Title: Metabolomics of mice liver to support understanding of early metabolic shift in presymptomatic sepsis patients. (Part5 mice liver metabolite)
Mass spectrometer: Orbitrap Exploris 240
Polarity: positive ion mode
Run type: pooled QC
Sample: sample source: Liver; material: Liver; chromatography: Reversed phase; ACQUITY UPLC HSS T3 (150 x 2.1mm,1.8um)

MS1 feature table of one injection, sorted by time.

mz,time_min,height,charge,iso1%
267.134,6.02,7.5e5,-,-
490.282,6.02,6.1e5,-,-
359.543,6.02,5.3e5,3,57
508.237,6.02,4.8e5,-,-
317.179,6.02,3.6e5,3,44
229.118,6.02,3.1e5,-,-
219.134,6.02,3.0e5,-,-
359.229,6.02,2.6e5,-,-
274.212,6.02,2.4e5,-,-
201.123,6.02,2.1e5,-,-
685.365,6.02,2.0e5,2,112
269.096,6.02,1.9e5,-,-
565.770,6.02,1.3e5,-,-
441.225,6.02,1.3e5,3,82
347.054,6.02,1.2e5,-,-
302.207,6.03,1.2e6,1,14
213.160,6.03,3.1e5,-,-
648.689,6.03,3.0e5,3,104
351.243,6.03,2.4e5,3,77
324.189,6.03,2.1e5,-,-
269.111,6.03,2.1e5,-,-
526.361,6.03,2.1e5,2,62
334.140,6.03,2.1e5,-,-
434.249,6.04,1.1e6,2,42
373.245,6.04,5.8e5,-,-
450.218,6.04,4.6e5,2,40
470.633,6.04,4.6e5,3,63
705.446,6.04,3.6e5,2,91
221.095,6.04,3.5e5,-,-
553.801,6.04,3.2e5,2,61
397.232,6.04,2.8e5,-,-
845.509,6.04,2.7e5,1,50
584.206,6.04,2.2e5,-,-
293.117,6.04,2.1e5,-,-
461.208,6.04,1.8e5,-,-
461.759,6.04,1.5e5,-,-
472.633,6.05,8.7e5,3,78
491.640,6.05,7.8e5,3,74
296.158,6.05,6.1e5,-,-
257.093,6.05,4.5e5,-,-
313.186,6.05,3.1e5,-,-
104.053,6.05,2.7e5,-,-
736.957,6.05,2.6e5,2,78
375.187,6.05,1.2e5,-,-
453.258,6.06,5.2e5,2,43
502.786,6.06,4.7e5,2,64
771.154,6.06,3.4e5,-,-
771.404,6.06,3.3e5,-,-
368.703,6.06,3.3e5,-,-
292.133,6.06,3.3e5,-,-
456.767,6.06,3.0e5,2,47
421.219,6.06,2.5e5,-,-
708.447,6.06,2.2e5,-,-
422.745,6.06,2.0e5,-,-
559.346,6.06,1.8e5,-,-
538.215,6.06,1.8e5,-,-
736.399,6.06,1.8e5,-,-
218.085,6.06,1.6e5,-,-
771.656,6.06,1.4e5,-,-
771.906,6.06,1.2e5,-,-
330.213,6.06,1.2e5,-,-
606.877,6.07,1.1e6,2,70
404.920,6.07,4.3e5,3,72
621.028,6.07,3.5e5,3,119
616.692,6.07,2.8e5,3,60
687.712,6.07,2.6e5,3,92
466.022,6.07,2.6e5,-,-
466.273,6.07,2.3e5,-,-
260.160,6.07,2.2e5,-,-
492.248,6.07,1.6e5,-,-
423.001,6.08,1.4e6,2,41
302.111,6.08,4.6e5,-,-
435.272,6.08,4.6e5,-,-
478.625,6.08,4.1e5,3,69
374.182,6.08,3.9e5,-,-
844.995,6.08,3.2e5,2,97
643.372,6.08,2.9e5,-,-
407.265,6.08,2.5e5,-,-
572.313,6.08,2.4e5,3,80
717.435,6.08,2.1e5,2,102
515.281,6.08,1.7e5,-,-
525.986,6.08,1.7e5,-,-
361.208,6.08,1.7e5,-,-
527.219,6.08,1.5e5,-,-
157.083,6.08,1.4e5,-,-
606.027,6.08,1.2e5,-,-
300.199,6.10,1.0e6,2,44
449.258,6.10,6.1e5,3,60
354.889,6.10,4.0e5,3,45
511.250,6.10,4.0e5,-,-
673.384,6.10,3.8e5,2,53
614.343,6.10,3.5e5,3,90
436.733,6.10,2.7e5,-,-
328.160,6.10,2.4e5,-,-
320.164,6.10,2.4e5,-,-
336.159,6.10,2.2e5,-,-
386.719,6.10,1.9e5,-,-
447.739,6.10,1.8e5,-,-
599.391,6.11,8.5e5,1,35
406.901,6.11,7.7e5,3,59
302.208,6.11,4.7e5,-,-
274.213,6.11,4.2e5,-,-
544.280,6.11,2.9e5,2,54
710.899,6.11,2.4e5,-,-
388.254,6.11,2.2e5,-,-
595.992,6.11,2.1e5,-,-
398.245,6.11,1.9e5,-,-
304.187,6.11,1.3e5,-,-
391.235,6.11,1.2e5,-,-
294.145,6.12,1.4e6,-,-
676.358,6.12,7.6e5,2,73
383.222,6.12,7.3e5,3,77
427.257,6.12,6.9e5,-,-
359.265,6.12,6.6e5,-,-
326.168,6.12,5.4e5,-,-
587.345,6.12,5.3e5,3,88
573.835,6.12,4.4e5,-,-
497.277,6.12,4.1e5,2,52
222.149,6.12,3.5e5,-,-
247.165,6.12,3.4e5,-,-
135.102,6.12,3.3e5,-,-
332.218,6.12,3.0e5,-,-
117.091,6.12,2.0e5,-,-
316.127,6.12,1.8e5,-,-
530.657,6.12,1.6e5,-,-
115.075,6.12,1.6e5,-,-
468.767,6.12,1.6e5,-,-
318.203,6.12,1.2e5,-,-
225.121,6.13,7.5e5,-,-
601.331,6.13,7.3e5,2,72
223.108,6.13,6.6e5,-,-
502.290,6.13,4.7e5,-,-
670.354,6.13,4.1e5,-,-
393.221,6.13,3.7e5,-,-
458.309,6.13,3.3e5,-,-
113.096,6.13,3.2e5,-,-
158.118,6.13,2.8e5,-,-
322.176,6.13,2.1e5,-,-
570.640,6.13,1.9e5,-,-
348.177,6.13,1.7e5,-,-
177.112,6.13,1.5e5,-,-
716.384,6.13,1.4e5,-,-
95.085,6.13,1.3e5,-,-
396.213,6.14,1.1e6,1,19
203.139,6.14,9.0e5,-,-
401.251,6.14,8.7e5,-,-
276.134,6.14,4.7e5,-,-
395.732,6.14,4.4e5,2,45
257.093,6.14,4.0e5,-,-
466.266,6.14,3.8e5,-,-
164.074,6.14,3.8e5,-,-
484.733,6.14,3.6e5,2,56
414.236,6.14,2.6e5,3,75
448.764,6.14,2.5e5,-,-
279.101,6.14,1.4e5,-,-
552.711,6.15,1.2e6,-,-
474.293,6.15,1.2e6,1,23
314.181,6.15,4.5e5,-,-
146.060,6.15,4.5e5,-,-
536.264,6.15,4.4e5,-,-
297.154,6.15,3.9e5,-,-
508.294,6.15,3.6e5,2,78
598.016,6.15,3.5e5,3,77
640.839,6.15,3.2e5,-,-
262.119,6.15,2.8e5,-,-
516.760,6.15,2.7e5,-,-
132.102,6.15,2.4e5,-,-
696.384,6.15,2.1e5,-,-
685.118,6.15,2.1e5,-,-
366.203,6.15,1.6e5,-,-
392.904,6.16,1.2e6,3,63
545.819,6.16,1.1e6,2,51
253.152,6.16,9.4e5,-,-
677.390,6.16,7.8e5,3,117
552.912,6.16,7.7e5,-,-
552.511,6.16,7.0e5,-,-
199.058,6.16,6.9e5,-,-
283.129,6.16,6.6e5,-,-
227.079,6.16,5.3e5,-,-
588.852,6.16,5.2e5,2,60
387.296,6.16,5.0e5,-,-
508.544,6.16,4.8e5,-,-
352.187,6.16,4.5e5,-,-
920.180,6.16,4.5e5,3,142
553.112,6.16,4.4e5,-,-
628.359,6.16,4.1e5,2,68
400.880,6.16,3.8e5,3,49
417.235,6.16,3.6e5,-,-
72.081,6.16,2.8e5,-,-
130.086,6.16,2.7e5,-,-
336.232,6.16,2.5e5,-,-
400.201,6.16,2.4e5,-,-
405.217,6.16,2.4e5,-,-
704.117,6.16,2.4e5,-,-
374.169,6.16,2.3e5,-,-
282.170,6.16,1.8e5,-,-
251.137,6.16,1.7e5,-,-
600.817,6.16,1.7e5,-,-
331.198,6.16,1.5e5,-,-
704.370,6.16,1.5e5,-,-
179.128,6.16,1.4e5,-,-
445.636,6.16,1.2e5,3,78
501.340,6.16,1.2e5,-,-
465.798,6.17,9.1e5,2,56
368.229,6.17,8.4e5,-,-
531.560,6.17,8.3e5,-,-
531.309,6.17,7.1e5,2,88
415.748,6.17,6.9e5,2,50
592.017,6.17,4.5e5,3,82
312.153,6.17,4.4e5,-,-
328.732,6.17,3.8e5,-,-
487.324,6.17,3.5e5,-,-
712.396,6.17,3.4e5,-,-
269.147,6.17,3.2e5,-,-
290.171,6.17,3.2e5,-,-
554.797,6.17,3.1e5,-,-
570.316,6.17,2.6e5,2,49
444.515,6.17,2.4e5,-,-
712.646,6.17,2.3e5,-,-
563.623,6.17,2.2e5,-,-
370.200,6.17,1.8e5,-,-
564.294,6.17,1.6e5,-,-
134.081,6.17,1.3e5,-,-
117.055,6.18,1.2e6,-,-
192.069,6.18,7.4e5,-,-
144.066,6.18,5.8e5,-,-
324.156,6.18,4.6e5,-,-
209.138,6.18,3.7e5,-,-
645.366,6.18,3.3e5,-,-
434.256,6.18,3.3e5,2,59
253.118,6.18,2.6e5,-,-
345.213,6.18,2.1e5,-,-
528.306,6.18,1.8e5,-,-
445.247,6.18,1.8e5,-,-
201.123,6.18,1.7e5,-,-
150.058,6.18,1.7e5,-,-
166.086,6.20,1.0e6,-,-
259.105,6.20,6.4e5,-,-
274.176,6.20,5.5e5,-,-
410.719,6.20,5.0e5,2,43
296.158,6.20,4.7e5,-,-
453.930,6.20,3.7e5,-,-
439.267,6.20,3.3e5,-,-
551.294,6.20,3.3e5,2,53
635.692,6.20,3.2e5,3,88
185.128,6.20,2.9e5,-,-
605.838,6.20,2.6e5,2,60
329.224,6.20,2.2e5,-,-
282.142,6.20,2.2e5,-,-
680.391,6.20,1.7e5,-,-
579.799,6.20,1.3e5,-,-
763.447,6.20,1.2e5,-,-
594.846,6.21,9.2e5,2,72
473.761,6.21,3.4e5,-,-
243.134,6.21,2.1e5,-,-
797.451,6.21,2.1e5,-,-
638.162,6.21,2.1e5,-,-
779.135,6.21,2.0e5,-,-
168.099,6.21,2.0e5,-,-
797.702,6.21,1.9e5,-,-
649.348,6.21,1.7e5,-,-
171.114,6.21,1.4e5,-,-
373.245,6.21,1.3e5,-,-
584.352,6.21,1.2e5,-,-
456.282,6.22,1.3e6,1,21
371.716,6.22,1.1e6,2,43
599.391,6.22,9.1e5,1,30
300.701,6.22,5.9e5,-,-
472.324,6.22,5.1e5,-,-
265.122,6.22,4.9e5,-,-
593.344,6.22,3.3e5,3,92
408.740,6.22,3.2e5,-,-
569.312,6.22,3.2e5,2,60
316.176,6.22,2.9e5,-,-
478.264,6.22,2.4e5,-,-
462.890,6.22,2.3e5,-,-
669.709,6.22,2.1e5,-,-
562.995,6.22,1.6e5,-,-
357.213,6.22,1.6e5,-,-
501.972,6.22,1.3e5,-,-
535.064,6.23,9.2e5,-,-
616.856,6.23,7.5e5,2,62
534.813,6.23,6.6e5,2,76
289.116,6.23,5.7e5,-,-
712.749,6.23,5.4e5,3,134
647.398,6.23,5.1e5,3,108
588.073,6.23,4.0e5,-,-
587.822,6.23,3.9e5,2,79
233.150,6.23,3.3e5,-,-
549.986,6.23,3.0e5,-,-
411.573,6.23,2.8e5,3,82
520.784,6.23,2.7e5,2,59
374.238,6.23,2.2e5,-,-
535.565,6.23,2.2e5,-,-
335.218,6.23,1.7e5,-,-
196.097,6.23,1.7e5,-,-
783.761,6.23,1.5e5,-,-
324.156,6.24,6.7e5,-,-
415.261,6.24,6.0e5,2,50
346.137,6.24,5.6e5,-,-
380.229,6.24,4.7e5,2,50
312.153,6.24,3.5e5,-,-
459.264,6.24,2.9e5,-,-
491.250,6.24,2.7e5,-,-
390.735,6.24,2.5e5,2,59
485.269,6.24,1.5e5,-,-
764.389,6.24,1.5e5,-,-
822.218,6.25,1.1e6,2,51
658.377,6.25,9.0e5,-,-
529.651,6.25,8.5e5,3,80
657.775,6.25,8.1e5,1,32
548.648,6.25,7.2e5,-,-
821.968,6.25,6.4e5,2,155
548.481,6.25,5.0e5,3,87
442.790,6.25,4.8e5,-,-
658.577,6.25,4.4e5,-,-
548.315,6.25,3.5e5,-,-
343.198,6.25,2.8e5,-,-
314.208,6.25,2.5e5,-,-
668.759,6.25,2.2e5,-,-
793.973,6.25,1.8e5,2,83
662.374,6.25,1.8e5,-,-
332.182,6.25,1.7e5,-,-
561.314,6.25,1.7e5,-,-
295.129,6.26,1.3e6,-,-
261.127,6.26,1.1e6,-,-
372.187,6.26,1.0e6,-,-
354.706,6.26,7.6e5,2,41
274.176,6.26,5.9e5,1,16
239.137,6.26,5.6e5,-,-
296.158,6.26,4.8e5,-,-
332.218,6.26,4.3e5,-,-
715.364,6.26,3.6e5,2,76
185.128,6.26,3.2e5,-,-
354.200,6.26,2.6e5,-,-
530.293,6.26,2.6e5,-,-
378.724,6.26,2.0e5,-,-
419.740,6.26,1.3e5,2,59
508.272,6.27,8.0e5,3,75
516.727,6.27,6.4e5,2,54
581.337,6.27,5.4e5,2,52
485.640,6.27,4.2e5,3,69
419.244,6.27,3.8e5,1,20
297.144,6.27,3.2e5,-,-
761.906,6.27,2.9e5,-,-
387.894,6.27,1.8e5,-,-
147.076,6.29,5.9e5,-,-
320.128,6.29,5.4e5,-,-
342.110,6.29,3.4e5,-,-
209.138,6.29,3.3e5,-,-
446.742,6.29,3.0e5,-,-
524.269,6.29,1.6e5,-,-
693.393,6.29,1.5e5,-,-
693.592,6.29,1.3e5,-,-
625.003,6.30,1.2e6,3,75
275.160,6.30,8.1e5,-,-
362.218,6.30,7.1e5,-,-
581.989,6.30,5.7e5,3,83
215.139,6.30,5.4e5,-,-
329.218,6.30,4.9e5,-,-
701.773,6.30,4.0e5,-,-
500.585,6.30,3.8e5,3,61
694.785,6.30,3.1e5,-,-
584.644,6.30,2.6e5,-,-
689.361,6.30,2.5e5,-,-
122.096,6.30,2.1e5,-,-
560.665,6.30,2.0e5,3,105
187.144,6.30,1.9e5,-,-
634.341,6.30,1.6e5,-,-
591.775,6.30,1.3e5,-,-
539.302,6.31,1.3e6,3,87
481.941,6.31,1.2e6,3,118
606.323,6.31,8.8e5,2,60
575.491,6.31,8.7e5,-,-
701.372,6.31,8.1e5,-,-
648.682,6.31,7.6e5,3,136
358.207,6.31,6.9e5,-,-
527.355,6.31,6.7e5,-,-
576.160,6.31,6.4e5,-,-
701.573,6.31,6.3e5,-,-
694.985,6.31,5.6e5,-,-
695.186,6.31,5.3e5,-,-
486.309,6.31,4.1e5,3,87
701.172,6.31,4.1e5,-,-
695.386,6.31,3.5e5,-,-
293.150,6.31,3.5e5,-,-
701.973,6.31,3.3e5,-,-
227.175,6.31,3.3e5,-,-
868.730,6.31,3.1e5,-,-
708.049,6.31,2.9e5,-,-
705.969,6.31,2.9e5,-,-
876.464,6.31,2.8e5,1,31
868.479,6.31,2.7e5,-,-
371.193,6.31,2.6e5,-,-
695.587,6.31,2.5e5,-,-
76.755,6.31,2.3e5,-,-
76.733,6.31,2.3e5,-,-
482.774,6.31,2.1e5,-,-
294.861,6.31,2.1e5,-,-
700.971,6.31,2.0e5,-,-
